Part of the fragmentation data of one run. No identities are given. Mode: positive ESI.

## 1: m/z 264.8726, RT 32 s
Product m/z: 98.063 99.045 102.048 103.057 110.036 110.073 120.045 120.081 123.072 127.091 136.067 139.055 141.064 149.077 150.078 151.054 152.056 153.046 162.095 169.114 170.111 175.119 176.077 187.091 190.072 192.063 196.895 200.133 205.865 209.955 215.113 244.113 246.164 248.139 263.107 263.148
rel_int: 9 9 9 20 15 9 12 100 10 9 14 9 9 14 27 9 21 9 9 9 9 9 12 10 13 11 10 13 8 10 10 9 9 9 13 13

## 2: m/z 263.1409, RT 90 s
Product m/z: 85.943 91.053 95.087 103.056 104.051 105.068 120.081 121.086 123.052 124.068 128.061 129.066 132.087 133.035 138.121 142.063 142.102 144.104 148.078 149.010 150.063 159.097 166.975 172.044 172.115 189.064 190.088 190.993 192.976 201.888 204.120 207.150 224.900 234.109 248.117 261.178
rel_int: 4 4 4 39 10 5 100 8 5 4 6 4 5 5 4 8 5 5 5 4 5 5 5 5 4 4 5 5 4 5 5 5 5 5 5 5

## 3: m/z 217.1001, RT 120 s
Product m/z: 58.950 92.904 94.963 98.973 113.966 114.969 117.071 127.084 128.047 130.064 133.087 141.986 143.071 144.082 145.084 151.039 153.016 154.063 155.072 156.919 158.917 161.132 163.017 170.061 171.092 172.032 172.118 172.953 174.930 187.894 187.932 188.071 188.919 194.941 200.043 217.102
rel_int: 9 12 10 9 16 10 9 10 8 11 12 9 16 100 19 10 9 9 9 9 9 8 12 10 10 9 9 10 9 11 8 8 13 11 10 11

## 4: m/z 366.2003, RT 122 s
Product m/z: 47.986 88.049 99.992 120.081 130.100 136.075 137.083 138.919 142.003 154.080 170.998 173.073 174.994 178.090 183.095 193.078 203.110 217.961 219.153 238.017 239.153 242.080 247.122 249.162 276.947 277.098 284.849 299.128 299.915 302.008 319.201 321.150 322.233 337.200 339.219 347.176
rel_int: 15 14 14 100 13 42 17 14 19 13 15 14 16 15 15 18 14 13 27 18 14 13 15 13 13 15 14 13 14 14 14 13 13 22 22 13

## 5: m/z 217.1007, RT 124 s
Product m/z: 116.037 117.068 119.089 121.967 125.104 127.064 128.047 129.097 130.067 131.072 133.934 136.047 140.003 140.907 143.072 144.082 144.955 145.065 145.081 146.060 146.094 147.066 149.011 154.063 156.891 158.923 160.069 161.062 176.931 180.115 180.930 186.923 188.928 189.042 195.942 210.946
rel_int: 13 10 11 8 10 9 14 10 14 12 11 11 11 14 16 100 11 15 12 10 9 9 9 11 9 11 10 12 15 8 9 8 9 11 9 9

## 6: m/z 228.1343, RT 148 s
Product m/z: 95.091 115.056 116.048 117.059 122.972 123.045 126.052 126.898 129.071 130.064 131.022 137.114 138.039 139.097 141.132 143.073 144.083 146.059 146.094 154.064 156.078 157.088 158.096 163.941 167.034 167.071 167.996 168.083 169.087 170.100 173.016 182.087 183.085 199.119 211.099 214.091
rel_int: 7 15 6 6 5 7 6 5 5 19 6 7 5 6 4 75 9 7 5 21 9 5 100 11 5 7 4 35 4 5 5 5 7 5 5 6

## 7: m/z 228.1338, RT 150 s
Product m/z: 75.011 93.876 105.066 109.075 115.964 117.067 117.936 118.066 127.055 128.055 129.069 129.097 130.066 131.078 133.969 142.050 142.067 143.073 144.081 146.062 153.134 154.064 156.083 157.013 157.087 158.097 158.127 167.078 168.081 169.087 170.076 192.976 193.103 211.033 214.087 223.005
rel_int: 7 7 13 7 6 6 11 23 6 8 8 6 15 8 6 6 16 43 8 6 6 21 16 11 15 100 7 13 49 8 7 6 6 7 8 7

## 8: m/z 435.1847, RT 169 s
Product m/z: 110.070 120.081 121.087 129.067 136.081 141.956 154.034 173.095 187.109 200.043 203.142 207.117 210.128 213.132 220.059 224.124 233.155 237.007 242.136 247.077 257.064 257.136 266.159 272.802 283.138 302.148 313.154 313.200 329.187 331.937 332.209 359.244 361.147 362.140 365.205 435.184
rel_int: 26 17 14 13 16 13 14 15 21 14 13 19 14 16 14 19 15 17 14 14 14 16 15 16 23 14 14 15 21 14 15 16 41 23 19 100

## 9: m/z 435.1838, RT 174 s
Product m/z: 73.975 109.070 110.073 120.080 129.107 136.080 141.960 144.073 159.099 173.129 175.116 180.038 184.071 185.165 187.101 192.003 196.075 213.091 215.138 223.020 237.132 242.188 248.073 261.322 278.143 279.137 285.051 287.108 301.161 329.192 361.146 362.147 362.190 373.190 395.695 435.184
rel_int: 12 11 10 21 13 16 11 11 10 12 11 10 10 11 13 13 10 11 14 12 11 14 10 11 10 17 12 22 11 23 35 13 11 10 11 100

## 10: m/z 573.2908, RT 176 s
Product m/z: 61.909 127.060 129.068 145.063 172.099 187.109 188.106 211.114 212.097 215.136 217.083 231.098 240.132 241.107 242.114 258.110 265.063 274.102 285.041 290.033 292.088 294.218 304.179 310.150 341.136 344.145 357.199 359.191 361.915 365.383 368.956 394.894 408.181 423.118 485.007 517.024
rel_int: 15 15 14 11 12 100 18 11 15 18 33 13 13 14 17 14 12 54 12 11 14 11 11 11 13 16 12 16 11 11 12 13 20 11 11 16

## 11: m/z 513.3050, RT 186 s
Product m/z: 52.940 110.073 116.014 136.078 157.136 169.129 169.148 170.051 183.117 185.132 186.123 202.098 212.102 215.138 219.115 221.054 225.172 230.116 266.104 274.018 295.128 296.132 298.158 299.172 301.101 304.182 325.188 329.197 348.066 373.034 393.903 413.779 447.266 464.217 472.698 511.226
rel_int: 12 27 11 14 19 11 12 12 16 30 19 13 13 100 11 11 11 73 12 21 27 12 14 14 14 11 17 13 12 14 11 12 18 11 11 12

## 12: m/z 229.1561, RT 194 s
Product m/z: 98.984 106.078 108.081 109.090 117.060 119.957 120.085 125.065 126.049 137.010 138.059 143.043 145.074 147.067 148.072 149.070 151.832 153.061 154.066 155.067 156.086 162.078 163.054 167.102 168.038 170.077 177.040 181.076 182.081 183.036 193.099 199.087 200.093 225.082 227.097 227.136
rel_int: 11 10 9 12 9 10 10 10 11 12 10 11 13 9 9 11 11 17 50 17 10 10 13 10 11 12 9 100 20 11 11 58 14 15 10 9

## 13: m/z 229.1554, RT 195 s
Product m/z: 58.079 95.053 95.082 103.054 122.097 124.994 125.076 130.101 141.028 141.994 145.924 146.059 152.903 153.054 153.079 154.067 155.068 156.064 156.979 158.097 159.030 160.037 164.905 172.087 173.915 179.068 181.078 181.841 182.080 195.935 199.088 200.090 209.072 216.074 217.077 227.081
rel_int: 4 4 3 4 5 4 4 4 4 4 4 4 4 4 4 62 12 4 4 4 5 4 4 9 4 6 100 4 28 4 66 14 5 4 4 5

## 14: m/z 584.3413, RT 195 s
Product m/z: 74.102 115.088 158.094 167.087 169.102 171.114 172.069 185.134 187.104 204.101 212.109 215.142 217.116 223.113 229.156 242.152 243.092 257.129 274.070 301.077 309.141 310.146 311.164 328.198 332.050 356.194 368.095 384.217 399.132 428.728 429.222 444.192 497.291 502.300 582.281 584.344
rel_int: 12 8 14 12 8 43 9 8 13 12 15 21 15 8 100 16 11 16 8 8 10 10 15 9 8 18 10 9 19 8 8 9 9 8 8 8

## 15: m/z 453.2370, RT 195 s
Product m/z: 98.059 115.850 120.082 127.058 136.078 137.078 161.022 171.078 171.137 175.099 182.987 189.087 199.112 207.115 208.118 235.112 239.088 249.168 261.109 262.096 263.133 264.163 265.158 281.133 284.127 318.143 318.168 323.239 324.111 337.079 338.182 355.164 364.196 377.162 450.208 451.210
rel_int: 18 13 100 16 24 16 12 21 12 13 14 18 19 20 16 17 15 12 12 13 15 13 24 12 20 15 14 13 15 12 12 12 14 15 14 15

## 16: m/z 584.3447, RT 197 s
Product m/z: 122.909 126.096 143.119 155.083 157.134 164.866 167.086 167.107 169.138 169.995 171.115 172.118 184.107 187.108 197.128 215.139 229.156 230.159 242.152 244.083 257.130 272.091 278.125 309.147 311.181 325.195 343.199 349.085 354.186 356.194 377.143 380.183 395.192 399.128 435.192 584.342
rel_int: 7 7 18 9 10 7 10 7 12 8 49 10 11 8 9 14 100 20 20 7 8 7 9 10 8 11 7 9 9 11 7 8 8 8 7 13

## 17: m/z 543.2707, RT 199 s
Product m/z: 110.073 111.075 120.084 136.077 171.151 173.134 182.085 187.114 194.090 195.088 215.142 229.159 233.130 235.078 237.139 279.136 280.140 283.140 294.081 294.155 324.133 325.139 326.186 336.204 337.214 362.213 373.125 439.159 440.161 476.216 482.201 493.210 494.271 510.203 522.274 538.251
rel_int: 62 9 9 8 10 10 7 7 7 17 7 6 7 6 6 100 21 7 6 10 7 8 7 24 7 8 9 17 6 7 6 6 8 12 7 7

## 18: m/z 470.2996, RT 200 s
Product m/z: 100.077 129.066 129.103 131.120 132.084 132.105 132.127 136.079 141.098 155.069 157.135 173.090 177.173 185.108 185.129 187.108 198.089 201.132 207.111 208.105 215.141 218.083 229.122 229.155 230.157 231.166 242.148 252.124 259.110 285.090 286.252 287.097 298.075 350.103 414.279 436.173
rel_int: 11 11 13 24 12 16 11 49 13 14 16 11 11 13 14 56 11 11 12 14 20 11 14 100 25 12 23 11 19 12 12 13 14 12 19 13

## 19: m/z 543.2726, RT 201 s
Product m/z: 110.073 111.076 136.075 138.065 166.062 171.151 195.090 196.089 211.137 215.139 220.104 233.130 237.138 265.137 279.136 280.139 292.216 296.142 303.109 306.123 318.196 324.134 336.203 337.206 373.138 393.225 423.204 439.162 440.161 476.217 482.203 494.281 510.198 511.200 522.268 538.224
rel_int: 32 4 4 4 6 5 20 4 4 4 5 6 6 4 100 19 5 4 4 4 6 7 32 5 5 9 4 29 5 4 5 4 20 5 7 4

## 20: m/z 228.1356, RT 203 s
Product m/z: 91.865 97.014 99.063 100.970 110.981 118.064 119.103 126.061 127.060 136.952 141.888 143.081 143.938 145.079 148.072 152.951 154.068 155.064 158.098 159.001 168.057 180.069 180.092 181.078 181.944 182.082 184.078 188.962 195.110 199.087 200.086 201.046 201.100 211.063 212.044 216.016
rel_int: 6 6 7 7 8 7 6 7 6 6 7 6 6 6 7 7 37 16 7 6 7 6 6 100 6 21 6 7 7 53 13 6 6 7 6 6

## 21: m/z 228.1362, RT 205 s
Product m/z: 95.092 97.966 107.090 109.069 110.978 119.046 125.072 127.054 128.954 130.067 133.954 136.090 137.045 148.970 153.059 154.065 155.069 156.077 173.017 179.000 181.078 181.109 181.932 182.080 185.050 190.122 194.125 199.087 199.120 200.089 201.095 207.114 209.070 215.134 226.081 226.120
rel_int: 8 7 8 7 8 8 8 8 8 9 7 8 9 8 8 56 13 8 7 8 83 16 8 18 9 7 8 100 7 21 8 7 15 8 8 8

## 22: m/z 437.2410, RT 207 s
Product m/z: 105.972 110.070 119.053 120.084 129.103 131.007 136.079 141.091 146.175 155.043 156.090 157.056 157.096 176.106 187.105 187.158 208.088 215.141 225.135 233.164 240.087 244.132 258.123 259.112 272.127 278.079 284.181 292.097 315.133 320.091 329.174 355.183 362.145 418.193 434.159 437.240
rel_int: 6 10 11 9 10 6 9 6 7 6 7 7 8 6 10 6 6 8 8 7 6 8 8 6 6 7 6 6 7 6 9 7 6 6 8 100

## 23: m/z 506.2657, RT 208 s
Product m/z: 120.083 129.105 136.078 143.087 152.034 155.091 166.048 166.084 175.126 183.110 189.127 197.154 197.824 215.137 219.080 229.157 230.161 233.096 235.024 245.081 245.157 246.088 279.140 281.121 299.107 309.148 315.705 320.116 325.227 344.061 388.101 396.185 399.096 457.217 504.200 504.255
rel_int: 39 12 48 16 17 14 15 15 12 14 14 13 14 17 16 100 22 27 14 17 15 18 18 13 14 17 16 13 14 14 17 15 13 15 13 13

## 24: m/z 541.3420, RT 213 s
Product m/z: 101.074 120.085 129.071 132.103 136.082 157.135 181.102 183.155 185.093 185.130 186.132 187.108 196.146 197.130 200.115 208.113 209.097 210.103 214.158 215.163 225.127 229.157 230.160 242.154 270.144 279.134 295.182 308.156 313.193 314.190 320.182 338.205 339.206 356.230 369.137 410.239
rel_int: 14 7 5 6 6 35 9 5 6 21 5 17 7 8 5 6 10 5 26 7 5 100 7 18 6 5 6 5 11 9 7 5 13 6 6 5

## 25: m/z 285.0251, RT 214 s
Product m/z: 92.052 93.056 108.047 109.051 110.065 130.019 132.015 132.084 156.014 157.016 158.011 184.074 185.116 191.967 193.962 201.051 201.111 219.042 221.048 242.117
rel_int: 14 1 100 5 1 10 5 2 87 5 4 2 1 1 1 1 1 2 1 1

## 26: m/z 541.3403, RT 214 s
Product m/z: 101.074 110.075 129.067 136.076 156.013 157.135 158.143 180.115 181.100 185.132 187.111 188.114 194.060 196.147 197.131 207.124 208.106 209.094 214.157 215.137 217.145 224.143 229.156 230.164 242.155 253.118 270.147 285.032 300.189 313.192 314.150 339.206 343.008 355.239 437.119 497.233
rel_int: 51 11 14 22 16 45 14 10 10 22 22 12 11 18 11 12 13 16 29 18 12 12 100 26 36 10 10 11 11 22 12 15 11 15 12 10

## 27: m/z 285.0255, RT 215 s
Product m/z: 92.052 93.055 108.047 109.050 130.019 132.016 140.085 156.014 157.017 158.010 184.077 191.970 219.047 285.023
rel_int: 22 2 98 7 23 6 1 100 9 4 3 1 1 2

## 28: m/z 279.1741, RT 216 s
Product m/z: 103.057 104.988 120.083 121.086 129.070 130.073 131.050 143.076 145.067 146.986 149.026 150.031 152.150 154.987 157.110 161.063 163.088 164.118 166.053 170.038 175.077 180.023 189.037 191.032 192.135 208.141 209.117 211.938 213.085 222.034 228.024 229.160 235.226 247.035 252.059 275.125
rel_int: 27 10 100 18 11 14 10 12 20 11 15 10 10 11 11 11 10 11 16 12 12 17 11 11 13 11 16 11 11 13 11 12 13 12 10 11

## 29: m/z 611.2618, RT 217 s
Product m/z: 120.084 136.027 149.066 155.084 156.012 184.120 187.112 199.123 203.060 207.117 212.108 215.141 229.156 272.107 307.010 309.001 325.162 325.201 326.201 327.188 327.232 327.259 330.126 361.159 390.115 400.214 417.185 418.184 422.176 460.199 501.209 551.232 552.364 593.254 594.251 611.260
rel_int: 13 7 7 9 13 14 15 7 7 14 9 7 7 7 8 10 10 10 8 8 11 10 7 9 8 10 14 12 7 8 9 9 7 7 9 100

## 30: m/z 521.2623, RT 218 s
Product m/z: 110.072 120.091 136.080 156.016 161.112 167.155 173.102 187.103 187.124 201.130 204.098 213.115 228.136 236.127 236.261 239.090 243.152 244.127 257.073 281.158 286.033 287.025 294.086 307.007 326.100 327.158 328.077 329.184 340.985 352.203 371.731 410.187 411.249 436.214 468.152 521.264
rel_int: 14 20 20 23 15 12 13 15 14 23 14 13 20 15 15 28 15 13 14 28 13 16 13 16 14 13 12 13 16 15 13 13 13 15 16 100

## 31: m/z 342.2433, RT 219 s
Product m/z: 108.050 115.093 116.072 120.081 130.091 132.107 137.055 147.082 148.049 171.118 182.081 183.151 184.153 185.168 187.094 191.005 197.146 199.188 201.137 205.066 220.071 223.167 226.123 227.081 229.160 233.062 234.067 241.042 250.065 257.109 264.109 265.090 266.093 267.084 297.119 316.148
rel_int: 17 18 15 20 16 16 14 14 14 16 19 17 19 20 16 21 15 27 16 20 14 18 22 18 100 16 20 15 19 15 21 48 33 15 43 15

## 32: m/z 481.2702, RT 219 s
Product m/z: 120.085 129.105 136.115 139.076 143.080 151.092 156.015 158.090 159.045 175.067 187.113 187.156 193.051 195.987 203.077 211.119 211.172 221.093 231.146 244.089 248.146 257.156 272.159 287.106 310.123 311.928 324.971 334.139 340.693 353.219 401.179 402.684 404.205 429.251 466.231 481.271
rel_int: 10 5 6 5 6 6 7 6 5 6 8 5 5 5 6 7 5 8 6 5 6 6 9 7 6 6 6 5 5 5 6 6 5 5 6 100

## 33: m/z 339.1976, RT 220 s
Product m/z: 59.898 121.088 122.060 124.114 126.092 129.106 134.096 136.078 137.062 137.085 151.054 151.076 164.076 178.935 180.075 181.103 182.085 194.120 195.125 195.147 196.099 197.082 198.092 229.012 229.127 229.159 233.052 237.092 255.119 262.155 265.092 280.163 295.093 297.115 320.199 321.222
rel_int: 6 7 6 11 8 10 7 20 12 9 10 8 17 6 9 14 18 8 7 6 100 41 10 6 6 17 6 11 7 15 8 7 6 10 7 9

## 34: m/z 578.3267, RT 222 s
Product m/z: 120.082 129.103 136.077 155.054 155.114 156.012 173.130 175.085 182.083 183.116 187.107 187.150 198.091 201.127 202.132 203.109 209.054 213.161 215.144 254.185 254.207 279.137 279.186 280.141 280.180 282.185 298.180 307.008 308.176 312.198 378.201 435.235 466.257 508.121 513.274 538.078
rel_int: 11 11 5 4 5 4 6 4 6 18 4 5 5 14 4 4 4 4 5 4 5 100 4 21 6 6 5 4 4 5 11 5 7 4 4 4

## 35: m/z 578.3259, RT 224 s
Product m/z: 102.061 115.092 120.082 120.114 136.078 172.133 173.132 182.082 183.115 184.120 185.093 185.182 186.094 201.124 203.102 213.098 215.145 219.155 223.160 229.158 249.108 255.037 256.107 277.111 278.113 279.140 280.140 280.183 285.023 293.220 295.091 295.202 364.154 377.014 385.257 575.921
rel_int: 11 11 17 11 10 16 15 15 35 12 10 11 11 43 18 11 10 11 17 14 11 16 15 16 12 100 40 11 19 23 12 12 12 15 11 14

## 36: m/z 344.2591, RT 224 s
Product m/z: 109.064 111.095 120.085 123.091 132.106 133.113 147.042 150.126 159.009 166.088 180.103 184.161 185.077 185.166 186.177 189.081 190.082 192.063 195.089 196.084 197.106 198.135 199.179 207.116 211.256 213.160 230.170 231.173 240.154 241.144 245.193 281.872 284.099 323.109 329.061 341.231
rel_int: 11 11 19 12 25 11 11 11 11 11 16 11 12 100 15 11 12 11 12 11 11 11 20 12 12 15 15 29 12 12 24 13 13 15 15 13

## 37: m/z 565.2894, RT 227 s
Product m/z: 108.049 120.084 136.077 152.955 156.013 157.063 164.077 187.111 213.065 221.053 223.151 250.154 251.043 279.131 285.021 285.064 288.015 288.132 294.164 295.126 300.164 313.190 327.066 333.652 340.150 355.212 356.235 376.682 397.216 415.669 464.695 483.132 505.801 562.204 563.263 565.290
rel_int: 3 6 5 3 10 3 5 5 3 4 4 4 4 5 20 3 3 4 3 4 4 3 4 3 5 4 3 3 4 3 4 3 4 4 3 100

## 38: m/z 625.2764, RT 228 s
Product m/z: 129.108 149.083 155.049 156.012 198.141 199.186 215.130 226.076 251.104 257.006 272.160 281.115 285.026 287.045 290.151 301.039 324.873 352.961 369.075 412.983 413.979 435.203 435.982 458.230 468.680 476.001 490.729 539.230 540.002 541.006 551.242 558.011 622.039 623.041 623.268 625.273
rel_int: 13 12 12 16 11 15 13 10 10 12 12 11 17 10 10 10 11 13 11 10 11 13 11 11 11 18 12 17 15 17 15 17 92 50 11 100

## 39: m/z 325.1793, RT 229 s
Product m/z: 68.056 89.058 108.082 110.025 120.084 122.064 126.093 127.095 131.059 136.078 137.064 137.081 138.076 139.078 149.066 150.984 164.072 165.057 165.078 166.061 168.083 175.097 180.091 182.083 183.066 183.087 185.165 192.137 200.099 200.117 217.128 222.129 231.019 261.154 263.134 296.158
rel_int: 4 3 5 3 4 5 17 3 4 78 18 16 4 6 4 6 100 20 13 5 4 3 3 25 6 4 4 3 8 6 5 4 3 4 4 3

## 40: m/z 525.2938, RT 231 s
Product m/z: 120.082 127.094 129.102 136.075 137.080 159.093 160.084 164.074 173.131 181.100 183.140 186.088 187.113 191.114 203.103 209.065 213.120 217.077 229.148 250.112 279.134 288.974 328.285 336.196 345.187 351.225 353.221 368.200 387.291 388.123 406.913 408.683 412.195 467.268 495.252 525.293
rel_int: 14 12 16 27 12 14 12 16 14 15 16 14 18 12 12 19 11 13 15 13 35 12 11 14 12 14 13 15 15 13 13 14 13 15 13 100

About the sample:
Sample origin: Homo sapiens
Mass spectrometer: maXis
Study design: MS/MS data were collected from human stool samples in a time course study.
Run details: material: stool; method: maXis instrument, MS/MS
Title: Human Stool Study from Human Stool
Repository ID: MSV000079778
